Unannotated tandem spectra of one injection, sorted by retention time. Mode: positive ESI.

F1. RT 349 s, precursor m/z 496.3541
Ion m/z;abundance
98.9866;861
100.0516;820
104.1065;4548
106.0495;1066
117.0711;1066
119.0825;820
124.9992;2214
147.0761;820
166.0644;1066
166.1028;942
184.0721;9999
185.0782;820
185.0971;942
190.1133;820
197.0704;984
219.1448;984
226.0354;1025
227.1534;984
230.1913;1025
243.1534;861
249.1796;942
258.1088;984
265.2163;861
298.1681;1025
313.2754;861
354.1755;942
366.2655;901
402.1087;901
439.1872;901
460.9503;901
461.2449;984
478.3340;1271
479.3333;1681
487.8569;1066
488.3626;901
494.3299;1639

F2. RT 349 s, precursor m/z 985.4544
Ion m/z;abundance
91.0538;5306
129.0725;7141
135.0406;4693
143.0817;4693
149.1328;5511
153.0700;4693
155.0841;4899
159.1208;4693
164.1076;4488
211.1458;6939
213.1265;8572
231.1395;4693
237.1590;4899
253.1498;5100
261.1747;4693
299.2093;4488
303.2181;9999
321.2357;4693
363.2319;6733
423.2510;5713
438.0254;5919
543.2798;5100
565.2856;6120
598.0117;5306
604.3373;5100
685.3093;7757
686.3247;6120
736.1140;5306
736.3405;4693
745.4106;4693
865.3754;5511
922.0072;4899
951.5873;6531
982.4359;6939
983.4194;6120
983.5766;5713

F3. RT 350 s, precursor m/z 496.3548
Ion m/z;abundance
91.0519;437
98.9843;874
104.1069;8029
105.1016;565
105.1149;437
124.9988;3914
126.0016;401
165.1152;473
166.0633;401
181.0245;437
182.1229;473
183.8846;401
184.0740;9999
185.0772;892
186.0777;619
196.1059;528
197.0481;401
205.7693;419
207.1806;437
228.1357;419
245.1382;437
261.1112;837
306.1690;419
313.2708;619
340.9142;437
423.7503;455
425.7089;510
443.1880;455
447.2994;419
453.2057;437
470.2600;473
478.3294;3132
479.3322;1366
480.3496;546
482.7899;510
493.3364;619

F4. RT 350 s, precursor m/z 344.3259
Ion m/z;abundance
105.0337;6988
106.0860;2233
108.0552;1019
115.0065;1262
120.0783;1262
134.0397;1067
138.9829;922
153.0503;1117
153.0848;1165
159.1133;1214
163.0756;9999
164.0775;1456
191.8801;1117
197.1207;1067
210.0350;1019
219.1331;1117
222.0655;922
222.1958;1019
240.2321;1019
252.2428;1165
280.1069;971
282.8288;1504
283.2635;9414
284.2638;1602
303.0321;1117
304.1961;1262
307.2310;1262
310.3054;922
336.6837;1117
341.3585;1262
342.2738;971
342.3587;2379

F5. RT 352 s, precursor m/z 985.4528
Ion m/z;abundance
97.9705;3779
123.1059;2804
128.0632;3170
129.0700;5854
142.0728;3047
166.0567;3047
183.1224;2927
184.0734;3293
193.0966;3536
195.1163;6095
197.1272;2927
204.1042;2927
207.1213;5363
211.1487;4388
221.1327;5240
222.1351;2927
234.1266;2927
235.1499;2927
247.1479;2927
289.2005;2927
311.3078;3170
344.3109;2927
363.2312;3536
423.2477;3047
423.2879;3902
505.2476;5363
511.2797;3656
565.2366;2927
565.2818;9999
625.3006;3779
680.2676;2927
685.3107;4754
805.3551;4268
903.4051;3902
981.8217;3413
983.6229;4268

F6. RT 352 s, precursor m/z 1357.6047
Ion m/z;abundance
143.0879;3472
167.0883;1597
181.1021;1597
186.1401;1736
201.1270;1597
221.1356;2152
222.1484;1597
245.1568;1597
255.1404;1805
259.1468;1597
275.1839;1736
324.1829;2013
332.1461;2500
340.2024;1736
381.2169;1597
495.2897;2431
531.3207;1667
589.6010;1597
615.3262;2847
817.3624;2292
878.4097;1667
997.4478;2360
1057.4667;3888
1117.4808;5278
1118.4658;1597
1132.3572;1875
1146.4978;1597
1165.8529;1667
1177.4851;2918
1237.5179;7084
1238.5239;2847
1297.5471;9999
1298.5325;3680
1352.5952;1667
1353.6050;3818
1354.6055;2847

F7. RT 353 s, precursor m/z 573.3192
Ion m/z;abundance
95.0853;997
98.9832;1460
104.1031;535
121.0956;608
135.1158;584
145.0972;632
161.1335;657
167.1088;754
229.1397;584
233.0775;1241
261.0406;1095
282.3473;608
309.2029;608
313.2728;9999
314.2762;2700
315.2899;632
317.0651;827
318.0688;584
335.0756;973
337.1052;2239
338.1044;632
365.1348;2043
366.1342;1022
389.2437;560
391.7504;584
393.2433;1144
394.2472;779
401.2862;997
481.3054;730
509.9720;730
537.2822;1776
538.2850;900
539.3168;608
555.2999;949
555.3950;779
556.2930;681

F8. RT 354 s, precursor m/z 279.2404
Ion m/z;abundance
95.0601;2500
95.0881;6250
97.0692;2500
105.0720;4688
109.1012;9165
111.0827;3125
115.0544;2605
119.0846;3647
121.1033;3959
123.1164;9999
126.0952;2918
133.0999;2605
135.0769;3749
137.1316;9063
147.1169;3749
149.0951;2396
149.1315;6352
151.1464;3542
159.1144;2500
163.0751;3854
173.1343;8751
177.1262;2708
179.1421;2500
181.1246;2918
187.1475;5519
191.1453;7810
192.1417;2500
195.1333;4376
196.1392;4271
209.1535;9063
220.2056;3542
223.1694;7605
233.2242;3437
243.2141;4166
261.2251;7294
263.2415;2500

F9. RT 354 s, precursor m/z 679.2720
Ion m/z;abundance
317.1783;464
335.1896;1368
337.1046;6264
337.1929;407
338.1073;3144
362.1278;419
365.1354;9999
366.1378;2658
505.7468;475
677.3368;1448

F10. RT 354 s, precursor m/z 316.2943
Ion m/z;abundance
97.0664;563
105.0331;1818
106.0371;454
106.0863;9999
107.0887;2012
132.0765;519
137.1303;411
144.9092;476
149.0593;9306
150.0606;866
167.0640;433
174.0757;433
186.1020;433
189.1631;541
195.1714;454
215.0202;454
255.2331;3375
256.2347;736
257.2310;454
263.0900;541
264.2393;454
281.1959;519
281.2559;411
298.2766;1450
314.2367;779
314.2812;541
314.3407;433

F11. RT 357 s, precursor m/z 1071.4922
Ion m/z;abundance
109.9211;3049
129.0691;4269
131.0844;4269
133.1040;3049
145.1031;4024
173.1393;3659
179.0841;4390
187.0770;2927
189.0921;2927
204.0928;3049
220.1349;3292
227.1281;3415
234.1378;4634
245.9949;3415
247.1503;3172
275.1785;6219
389.2520;5000
449.2716;6219
509.2819;5000
532.2650;3292
592.2899;3172
646.7808;3049
651.3112;3902
689.3607;4755
699.4318;3782
711.3405;6829
771.3621;3902
772.3616;3537
831.3761;8538
891.3858;4024
952.4241;3292
991.4668;3415
1066.5038;6099
1067.5034;9999
1068.5184;5975
1069.4291;4755

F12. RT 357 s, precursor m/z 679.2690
Ion m/z;abundance
117.0668;593
141.1159;706
142.9380;734
158.9027;649
168.0895;649
172.0643;706
200.0288;706
216.0302;678
235.1041;706
240.1919;649
243.1671;876
244.1534;706
253.2131;791
287.1890;989
296.2623;678
305.1874;734
325.2092;593
334.2110;706
337.1036;9350
338.1094;2966
339.2714;1130
345.1931;649
355.1546;847
365.1372;9999
366.1393;2597
369.2204;649
371.1280;706
419.2885;791
424.2660;763
453.3394;706
480.3159;678
531.2518;678
579.3624;932
600.7862;734
676.4023;876
677.3856;763

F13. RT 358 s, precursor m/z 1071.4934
Ion m/z;abundance
91.0555;3477
117.0682;3477
129.0711;3621
137.1373;3768
167.0857;3477
182.1095;3333
201.0903;3333
215.1483;3477
217.0953;3912
221.1538;3621
223.1571;4056
245.1358;4056
248.1544;3621
251.1845;3477
261.1610;5941
263.1804;4635
269.1626;4056
289.1587;3621
374.2306;3333
389.2463;9414
390.2572;5797
391.2588;4056
470.1263;3333
471.2440;3768
532.2697;5072
569.3139;3768
591.3138;4056
711.3320;4635
713.3294;5797
831.4006;4202
891.3862;4635
951.4229;6522
990.4693;3768
992.4739;3768
1067.5043;9999
1068.5123;4347

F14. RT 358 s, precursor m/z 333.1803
Ion m/z;abundance
104.9610;532
105.0346;1570
107.0510;532
111.1167;506
113.0617;582
119.0933;532
133.1022;532
149.0597;9999
150.0640;1518
151.0082;481
151.1011;759
155.0788;506
215.1778;481
219.1376;456
233.2269;481
253.2128;2178
254.2173;532
261.2165;481
263.0804;506
272.2366;608
282.3107;658
283.3235;430
284.2583;633
287.2596;481
291.2003;734
295.2469;481
296.3274;557
297.2385;937
312.3257;1341
313.1945;506
313.3276;2885
314.1781;709
316.1182;506
330.3350;2051
331.1956;430
331.3371;1747

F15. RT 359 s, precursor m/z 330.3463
Ion m/z;abundance
84.9666;442
103.0509;484
105.0337;1473
106.0352;400
109.0991;400
120.0674;442
125.1326;421
129.0663;505
139.1118;463
149.0596;6674
150.0592;737
170.1995;484
188.1446;421
196.0696;484
201.1495;442
239.2408;442
241.1975;400
250.2448;484
253.2145;1221
268.2998;821
282.3140;884
289.1667;505
292.2753;442
292.2991;463
293.2993;484
294.3116;1095
295.1854;652
300.0800;421
311.3183;484
312.3257;9999
313.3313;2190
315.1397;568
328.1938;400

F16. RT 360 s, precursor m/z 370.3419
Ion m/z;abundance
88.0752;3334
105.0343;3334
106.0860;6165
107.0880;3168
112.1250;3668
125.1015;4834
127.0885;3334
135.1145;3334
143.0864;3168
147.0761;3168
151.1157;3168
153.1659;3500
195.1353;4668
199.0710;3500
199.1468;3168
201.1523;3668
203.1764;4168
233.1297;4334
247.2094;5168
280.2318;3334
287.1349;3334
287.1989;3168
309.2786;9999
310.2352;3168
310.2857;7999
310.3158;3334
319.2614;3834
326.2731;3168
333.2013;3334
352.2925;3500
353.2722;3000
354.2616;3168
354.3289;4000
357.2203;5499
367.1432;3000
368.2850;3334

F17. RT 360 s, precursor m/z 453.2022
Ion m/z;abundance
105.0331;5910
123.1147;5454
133.0861;5000
135.0822;5910
141.1145;5000
143.0841;5454
145.1008;6362
147.0785;5000
154.1320;7270
159.0769;4771
177.1143;5000
181.1049;4771
188.1336;5000
207.0547;4771
209.1188;5000
210.1156;4771
221.1478;5454
227.0379;5454
234.0687;4771
235.1376;5000
244.9731;5454
249.1420;5228
253.1561;6362
265.1580;5454
274.0241;5228
278.2081;5228
280.2765;5682
295.0728;7955
313.1698;5682
326.2085;5682
330.1416;5910
389.2203;5682
407.1799;5910
428.0708;5682
433.3566;5682
451.3076;9999

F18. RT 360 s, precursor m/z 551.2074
Ion m/z;abundance
105.0328;3239
149.0596;9999
150.0621;2057
163.0772;707
193.0847;4318
194.0887;861
341.1030;540
385.1223;514
549.3319;527

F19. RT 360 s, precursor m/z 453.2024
Ion m/z;abundance
105.0321;5115
111.1209;5115
113.1357;5115
129.0866;5811
133.0917;5579
135.0752;5347
157.0759;5579
161.0073;5115
164.0795;5347
166.0900;5811
168.1127;5115
177.0888;6745
189.1139;6278
191.0986;5579
210.1115;6977
211.1313;5115
227.0438;5115
233.0629;5579
233.1859;7673
254.1424;5115
259.1127;5579
265.1677;9065
268.1644;5811
277.2156;6278
280.9859;5347
292.1495;5811
297.2110;5579
304.7025;6278
306.2384;5347
348.1589;8601
356.7207;5579
371.1751;9999
410.1220;5347
414.2838;6046
423.1732;6745
443.3092;6510

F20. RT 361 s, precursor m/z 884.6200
Ion m/z;abundance
121.1000;8575
123.0838;6667
132.0902;5000
133.0861;5951
135.0775;4763
135.1191;5239
143.0695;5239
197.1010;4763
207.0975;5951
227.0678;4763
227.1315;6427
233.1939;9999
277.2155;5239
290.2224;4763
299.1267;4763
326.9774;5951
331.2371;4763
355.8763;6427
365.1634;5000
385.2335;5000
475.1098;5475
503.2639;6191
540.2070;5951
573.1436;5475
578.1428;6191
632.2852;5239
692.1577;5000
707.3307;5000
732.7947;6427
759.3661;7623
814.3599;5951
842.8951;5000
848.4863;5000
865.4816;5475
867.5575;7143
882.8876;5951

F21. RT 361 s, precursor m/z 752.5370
Ion m/z;abundance
119.0911;3793
121.1000;9656
122.0624;3967
136.0869;4139
143.0864;3967
147.0791;4656
147.1098;3621
149.0915;5517
165.0947;4139
167.0805;4310
169.0989;3621
177.1240;3793
227.1358;4482
233.1905;7585
264.2749;3621
274.1656;6550
277.2125;3621
304.1682;3621
317.1299;4310
321.1435;3621
321.2483;4310
356.2440;4139
362.2319;3793
365.1430;6035
409.2459;3793
413.2565;3967
424.7207;3621
454.2389;3621
494.2458;3793
525.2791;3793
541.8163;3967
551.3079;3967
696.5270;4139
735.4827;9999
736.4716;5174
737.5372;3967

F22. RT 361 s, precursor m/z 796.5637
Ion m/z;abundance
119.0868;8275
121.0672;6376
121.1035;4828
125.0926;3966
133.0894;8275
165.0513;3791
165.0922;6205
165.1279;4653
177.9771;3966
187.1096;3791
220.1290;4138
233.1853;9999
234.1933;4309
237.1663;4309
242.1000;4309
243.1374;3966
257.1227;5343
257.2183;3791
277.2233;3966
293.1359;3791
352.1840;4138
367.1678;5000
371.2326;4481
376.2101;4481
379.2473;3966
438.2376;3966
459.4447;3791
482.9469;4653
499.2310;4138
503.1356;5690
560.8065;3966
653.3759;4653
757.5100;4309
779.5156;8962
780.5096;5171
782.4684;4309

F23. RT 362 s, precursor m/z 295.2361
Ion m/z;abundance
93.0663;955
95.0879;764
99.0813;1401
103.0601;828
104.0605;860
107.0818;1210
109.1008;1878
113.1293;764
119.0898;764
121.1011;796
122.1031;764
127.1154;796
128.0676;1051
135.1167;2802
139.1071;732
145.1007;701
149.1311;1910
151.1084;2517
153.1241;732
161.1348;1752
163.1183;892
166.9906;732
177.1285;1242
179.1429;9999
180.1478;1465
185.1317;1051
193.1241;764
199.1496;1146
207.1363;764
235.1642;860
235.2016;764
238.1226;732
257.2438;1274
277.2149;7929
278.2188;3217
279.2377;1051

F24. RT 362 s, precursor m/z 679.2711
Ion m/z;abundance
105.0342;721
133.0838;553
162.1168;529
169.0549;721
173.0986;529
219.1095;553
227.1322;529
250.0183;529
263.0803;577
313.0959;601
319.1915;1394
324.1434;625
325.2038;553
337.1042;5336
337.2027;1971
338.1075;1009
338.2117;1226
352.2399;601
355.2134;721
357.1966;721
365.1357;9999
366.1378;2717
370.1921;625
397.2197;577
416.3218;721
427.1129;553
428.7498;625
453.3453;697
471.2304;553
508.7964;601
509.7701;577
669.8892;553
675.3090;793
676.3205;1394
676.3871;769
677.3165;625

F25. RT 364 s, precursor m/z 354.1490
Ion m/z;abundance
105.0334;9999
106.0331;1112
119.0500;1112
163.0770;5648
164.0720;1528
177.0924;926
182.0344;1250
199.0422;787
219.1479;1065
227.0379;972
255.1531;879
263.0966;1065
272.2531;926
281.1094;1019
282.2372;926
293.1216;1899
294.1240;1112
305.0776;972
308.0993;879
331.1975;972
334.2819;926
340.0484;1112
343.1130;926
352.2968;1019

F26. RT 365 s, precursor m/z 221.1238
Ion m/z;abundance
105.0336;9999
106.0355;600
115.0577;633
116.9999;800
130.9799;666
132.9716;800
160.9930;1766
163.0738;3132
164.0758;1133
164.9913;867
179.0040;3100
182.9934;666
191.0135;666
195.9779;700
197.0118;3000
209.0594;867
215.0213;2500
218.0661;666
219.0096;666
219.0309;1267
219.1156;700

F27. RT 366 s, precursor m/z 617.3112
Ion m/z;abundance
93.0702;2643
95.0835;2643
98.0965;2529
105.0349;9999
107.0819;2873
108.0903;2643
111.0455;2298
135.0836;2759
147.1148;2414
172.1062;2759
177.0908;4022
178.0956;2414
183.0310;2414
187.1370;3104
226.1252;2414
245.0387;2759
249.0574;2759
301.1454;2414
326.2123;2529
335.1824;2414
344.1488;2414
365.1328;3448
398.1756;2643
417.2111;2643
421.2208;2529
434.2307;2414
438.3585;5633
439.3608;3332
445.2331;2759
447.6739;2873
453.3541;2414
469.2389;2643
471.7532;2759
597.0206;2988
600.4055;2529
614.8545;2759

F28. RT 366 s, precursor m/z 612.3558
Ion m/z;abundance
104.9060;977
105.0341;4587
106.0399;1165
111.0427;2368
123.0428;1692
129.0538;1842
137.0932;865
163.0743;1804
177.0909;9999
178.0954;2256
245.0573;865
261.1909;940
273.1707;4472
274.1683;977
319.1551;1015
327.7079;1354
366.9853;1015
368.7547;865
369.1710;940
370.1140;902
377.1958;5414
378.2018;1654
386.1983;902
395.2092;1428
401.2163;7743
402.2174;1466
428.0958;940
442.1842;1053
473.2788;1278
523.2636;1053
577.3054;2593
578.2972;1654
595.3121;2519
596.3188;1278
597.3299;1316
610.6613;865

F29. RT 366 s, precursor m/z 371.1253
Ion m/z;abundance
105.0332;9999
106.0379;1200
107.0387;450
130.9794;431
150.9863;450
163.0760;6528
164.0778;1782
176.0172;431
179.9988;450
191.0052;431
195.0188;450
241.0217;431
253.0161;1032
254.0184;507
255.0170;431
266.9938;431
267.2440;450
276.0356;431
283.2613;1182
295.0427;994
309.0903;676
309.2732;431
310.0968;788
311.0572;657
315.0446;431
330.7274;488
339.1838;431
342.0386;431
353.2755;863
354.3236;413
368.1454;544
369.1118;694
369.1392;957

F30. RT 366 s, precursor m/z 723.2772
Ion m/z;abundance
381.1100;9999
382.1123;2192
383.1079;1041

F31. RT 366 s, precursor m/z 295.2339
Ion m/z;abundance
93.0689;1030
97.1006;549
107.0844;1465
109.0661;595
109.1012;1167
121.0993;1030
125.0961;732
133.1024;1533
135.0776;938
135.1152;641
149.0991;526
151.1105;4646
152.1173;824
153.0907;938
161.1316;870
163.1133;526
165.1689;526
167.1458;572
168.1102;595
179.1111;618
179.1410;549
180.1419;824
189.1124;618
196.1366;549
199.0123;572
199.1497;526
215.0192;846
231.1767;892
231.2106;1716
232.2137;892
241.1945;732
249.2194;1831
255.0611;549
259.2052;1784
277.2169;9999
278.2188;3593

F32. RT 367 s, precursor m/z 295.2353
Ion m/z;abundance
92.0564;918
93.0702;981
95.0486;791
105.0722;823
107.0835;759
119.0876;1645
123.1182;1202
125.0930;823
133.0656;1297
133.1039;823
135.1160;1044
137.0955;759
147.1183;1139
149.1313;1709
150.0959;665
151.1105;3291
153.1267;1076
161.1333;823
163.1159;791
173.0491;759
173.1195;728
175.1456;1108
176.0119;1108
179.0044;1139
181.1234;728
221.1599;823
231.2083;1361
242.2090;791
243.0137;759
249.2198;1518
250.2198;949
259.2093;1108
261.2167;728
277.2158;9999
278.2182;2184
293.0315;728

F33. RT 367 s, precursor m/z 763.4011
Ion m/z;abundance
146.9814;692
163.0720;538
221.0530;936
321.1438;904
365.1347;1070
366.1414;699
421.2332;9999
422.2360;3327
423.2348;564
437.0890;449

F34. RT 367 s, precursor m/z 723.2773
Ion m/z;abundance
381.1096;9999
382.1142;3462
383.1106;1308
384.1112;507

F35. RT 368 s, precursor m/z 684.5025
Ion m/z;abundance
105.0329;1171
106.0373;413
111.0770;430
131.0868;465
163.0741;1842
185.0648;413
186.0778;482
241.0588;413
243.1532;413
281.0662;568
294.3160;1084
324.3247;8793
325.3293;1600
340.1916;482
340.3676;465
341.2652;413
342.3369;9999
343.1486;533
343.3440;1600
344.3483;465
362.1315;774
366.1365;413
367.1531;723
399.1026;533
405.1295;929
447.0810;430
494.2482;430
510.7791;430
511.2636;1222
511.7703;1153
531.7610;465
667.3678;998

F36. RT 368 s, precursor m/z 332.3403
Ion m/z;abundance
91.0538;2361
105.0357;4608
106.0484;4381
143.0937;2922
149.0598;9999
150.0602;4495
150.9867;2809
157.0860;2361
164.0822;2584
175.0978;2361
177.0501;2247
200.0543;2247
215.0234;2247
219.1686;2135
240.2677;6631
241.2657;2361
269.2500;2361
288.2041;2135
291.1990;2472
326.1657;2472
330.3154;2472

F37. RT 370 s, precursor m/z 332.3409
Ion m/z;abundance
91.0557;751
95.0893;751
105.0331;4702
106.0372;830
119.0890;988
123.1214;830
131.0640;909
143.0152;869
149.0596;9999
149.1324;948
150.0620;1344
160.9898;790
175.0347;948
177.1638;948
200.9974;790
216.1882;751
218.0720;751
223.0592;869
240.2683;1581
241.2737;751
253.1974;988
271.2269;672
289.1533;751
293.2120;948
304.1997;909
313.1981;909
315.2651;593

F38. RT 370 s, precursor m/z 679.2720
Ion m/z;abundance
337.1050;6825
338.1091;1052
365.1366;9999
366.1389;3215
367.1364;724

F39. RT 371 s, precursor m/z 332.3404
Ion m/z;abundance
87.9690;449
93.0721;591
105.0038;638
105.0336;2269
106.0659;473
121.1023;520
149.0599;9999
149.1401;449
150.0612;1395
175.1510;567
183.8254;473
189.1299;496
215.1458;496
227.1818;449
240.2713;591
243.1438;591
271.1913;567
279.1926;449
279.2391;851
281.1794;449
286.1858;544
287.1553;473
295.1889;473
315.2316;473
315.2669;804
317.0097;520
330.0443;449
330.1912;591
330.2502;567

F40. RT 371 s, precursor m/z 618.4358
Ion m/z;abundance
94.0670;1389
108.0821;798
111.1042;764
117.0884;798
121.0906;972
137.9885;1007
138.0918;3369
147.1148;798
224.8026;833
241.0772;798
267.1725;833
289.1430;833
317.2071;4167
318.2063;1875
320.2614;833
321.2385;4340
322.2446;1284
325.1574;798
335.0768;798
335.1316;798
337.1049;868
340.2511;903
365.1357;1077
408.3450;1111
420.3448;1215
425.6885;833
438.3566;9999
438.4169;972
439.3610;2326
456.3679;2639
457.3886;1042
553.3174;903
600.4079;2430
601.4134;937
616.4309;903
618.4360;798

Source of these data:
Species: Homo sapiens
Acquired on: maXis
Run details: material: skin swab
Study: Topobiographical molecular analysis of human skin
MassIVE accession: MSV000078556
